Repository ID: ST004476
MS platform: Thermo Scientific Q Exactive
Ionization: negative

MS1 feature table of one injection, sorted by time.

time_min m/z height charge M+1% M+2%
6.22 246.981 2.5e5 - - -
6.22 180.037 1.7e5 - - -
6.22 267.090 1.0e5 - - -
6.22 102.020 9.4e4 - - -
6.22 215.015 8.9e4 - - -
6.23 265.075 3.1e5 - - -
6.23 299.006 2.5e5 - - -
6.23 328.984 2.3e5 - - -
6.23 120.017 1.5e5 - - -
6.23 108.012 1.0e5 - - -
6.24 346.019 4.3e5 - - -
6.24 307.998 3.9e5 - - -
6.24 649.009 3.5e5 - - -
6.24 731.012 2.6e5 - - -
6.24 224.999 1.4e5 - - -
6.25 386.779 4.2e5 - - -
6.25 740.002 2.0e5 - - -
6.25 468.700 1.9e5 - - -
6.25 212.090 1.5e5 - - -
6.25 510.025 7.3e4 - - -
6.26 82.003 2.7e5 - - -
6.26 635.014 2.6e5 - - -
6.26 472.003 2.6e5 - - -
6.26 891.526 2.5e5 - - -
6.26 591.024 2.2e5 - - -
6.26 471.008 1.1e5 - - -
6.27 140.008 2.4e5 - - -
6.27 619.019 8.7e4 - - -
6.27 72.446 7.1e4 - - -
6.27 94.925 6.4e4 - - -
6.28 308.031 4.1e5 - - -
6.28 469.356 4.1e5 - - -
6.28 809.523 3.6e5 - - -
6.28 537.016 3.2e5 - - -
6.28 768.521 3.0e5 - - -
6.28 645.517 2.9e5 - - -
6.28 604.516 2.6e5 - - -
6.28 198.075 2.3e5 - - -
6.28 446.981 2.1e5 - - -
6.28 125.993 1.8e5 - - -
6.28 305.855 1.1e5 - - -
6.29 364.978 3.9e5 - - -
6.29 897.498 3.9e5 - - -
6.29 633.537 3.9e5 - - -
6.29 455.013 3.7e5 - - -
6.29 82.003 3.6e5 - - -
6.29 961.546 3.6e5 - - -
6.29 203.032 2.4e5 - - -
6.29 292.003 2.2e5 - - -
6.29 97.026 1.0e5 - - -
6.29 197.043 9.9e4 - - -
6.29 224.131 9.5e4 - - -
6.30 468.703 4.2e5 - - -
6.30 592.033 4.1e5 - - -
6.30 973.027 3.5e5 - - -
6.30 472.036 3.1e5 - - -
6.30 932.024 2.6e5 - - -
6.30 550.617 2.5e5 - - -
6.31 608.990 2.7e5 - - -
6.31 577.548 1.2e5 - - -
6.32 97.146 5.8e4 - - -
6.33 526.987 3.6e5 - - -
6.33 691.186 2.2e5 - - -
6.33 636.043 1.2e5 - - -
6.34 985.006 4.5e5 - - -
6.34 82.003 3.5e5 - - -
6.34 485.002 3.4e5 - - -
6.34 551.446 2.3e5 - - -
6.34 212.090 1.0e5 - - -
6.34 111.020 1.0e5 - - -
6.34 101.061 6.6e4 - - -
6.35 390.034 4.6e5 - - -
6.35 809.021 4.4e5 - - -
6.35 469.353 3.6e5 - - -
6.35 727.520 3.2e5 - - -
6.35 921.047 2.8e5 2 73 -
6.35 635.014 2.5e5 - - -
6.35 718.045 2.2e5 - - -
6.35 374.006 1.1e5 - - -
6.35 72.072 7.2e4 - - -
6.37 124.002 4.4e5 - - -
6.38 226.027 3.1e5 - - -
6.38 468.706 2.8e5 - - -
6.38 264.016 2.5e5 - - -
6.38 657.999 2.2e5 - - -
6.38 904.009 2.1e5 - - -
6.38 728.022 8.6e4 - - -
6.38 717.018 7.4e4 - - -
6.39 140.009 2.4e5 - - -
6.39 881.048 2.3e5 - - -
6.39 171.027 2.1e5 - - -
6.39 117.976 2.1e5 - - -
6.40 822.005 1.8e5 - - -
6.40 448.036 6.2e4 - - -
6.40 563.012 4.2e5 - - -
6.40 209.999 3.3e5 - - -
6.40 157.012 2.8e5 - - -
6.40 82.003 2.7e5 - - -
6.40 686.519 2.5e5 - - -
6.40 113.993 2.2e5 - - -
6.40 493.994 1.8e5 - - -
6.40 986.010 9.5e4 - - -
6.41 142.075 3.6e5 - - -
6.41 141.064 2.8e5 - - -
6.41 471.008 2.3e5 - - -
6.41 141.052 2.1e5 - - -
6.41 224.999 1.7e5 - - -
6.42 304.961 1.4e5 - - -
6.42 223.059 1.1e5 - - -
6.43 117.019 2.8e5 - - -
6.43 447.034 2.2e5 - - -
6.43 862.505 7.4e4 - - -
6.43 529.037 7.0e4 - - -
6.43 389.005 5.9e4 - - -
6.44 82.003 2.8e5 - - -
6.44 850.523 2.5e5 - - -
6.44 463.012 1.6e5 - - -
6.44 150.002 1.3e5 - - -
6.46 279.092 3.0e5 - - -
6.46 108.013 2.5e5 - - -
6.46 103.040 2.4e5 - - -
6.46 610.069 2.0e5 - - -
6.46 616.496 1.5e5 - - -
6.46 932.526 1.5e5 - - -
6.46 143.071 1.4e5 - - -
6.46 780.000 1.4e5 - - -
6.47 190.015 2.9e5 - - -
6.47 533.991 1.8e5 - - -
6.47 170.043 1.7e5 - - -
6.47 272.018 1.4e5 - - -
6.48 510.025 5.5e4 - - -
6.49 697.997 2.3e5 - - -
6.49 88.040 2.1e5 - - -
6.49 381.009 1.7e5 - - -
6.49 72.993 1.5e5 - - -
6.49 780.500 5.9e4 - - -
6.50 182.013 1.7e5 - - -
6.50 627.975 1.5e5 - - -
6.51 365.031 3.0e5 - - -
6.51 615.994 2.5e5 - - -
6.52 85.999 3.7e5 - - -
6.52 299.006 2.6e5 - - -
6.52 164.072 2.1e5 - - -
6.52 692.072 1.3e5 - - -
6.52 141.059 1.2e5 - - -
6.52 117.075 1.1e5 - - -
6.52 468.705 7.4e4 - - -
6.52 198.075 6.2e4 - - -
6.53 389.291 3.3e5 - - -
6.53 739.500 1.0e5 - - -
6.54 92.975 4.4e5 - - -
6.54 82.003 2.8e5 - - -
6.54 120.017 1.8e5 - - -
6.55 926.965 5.3e4 - - -
6.55 528.066 3.8e5 1 21 -
6.55 140.799 1.1e5 - - -
6.55 873.983 5.1e4 - - -
6.56 140.009 1.1e5 - - -
6.56 166.993 1.1e5 - - -
6.56 554.006 9.9e4 - - -
6.56 668.977 9.1e4 - - -
6.56 284.029 8.6e4 - - -
6.57 201.020 8.8e4 - - -
6.57 709.978 8.4e4 - - -
6.58 74.024 2.9e5 - - -
6.58 325.184 7.0e4 - - -
6.59 101.024 3.8e5 - - -
6.59 265.075 2.5e5 - - -
6.59 180.038 2.4e5 - - -
6.59 267.090 1.6e5 - - -
6.59 235.181 1.4e5 - - -
6.59 390.294 7.4e4 - - -
6.59 285.026 7.3e4 - - -
6.60 94.981 4.2e5 - - -
6.60 140.993 3.9e5 - - -
6.60 141.001 2.8e5 - - -
6.60 108.046 1.2e5 - - -
6.60 137.028 1.1e5 - - -
6.60 322.123 1.0e5 - - -
6.60 658.976 7.3e4 - - -
6.60 161.045 7.2e4 - - -
6.60 586.973 7.1e4 - - -
6.60 386.042 6.6e4 - - -
6.60 191.056 6.3e4 - - -
6.61 197.048 4.6e5 - - -
6.61 92.975 4.5e5 - - -
6.61 259.091 3.8e5 - - -
6.61 256.086 2.9e5 - - -
6.61 120.017 2.9e5 - - -
6.61 215.015 1.3e5 - - -
6.61 346.260 1.2e5 - - -
6.61 166.983 1.1e5 - - -
6.61 221.030 9.8e4 - - -
6.61 141.125 8.5e4 - - -
6.61 177.040 8.1e4 - - -
6.61 680.958 8.0e4 - - -
6.61 352.213 7.6e4 - - -
6.61 762.960 6.0e4 - - -
6.61 194.988 5.9e4 - - -
6.61 226.081 5.8e4 - - -
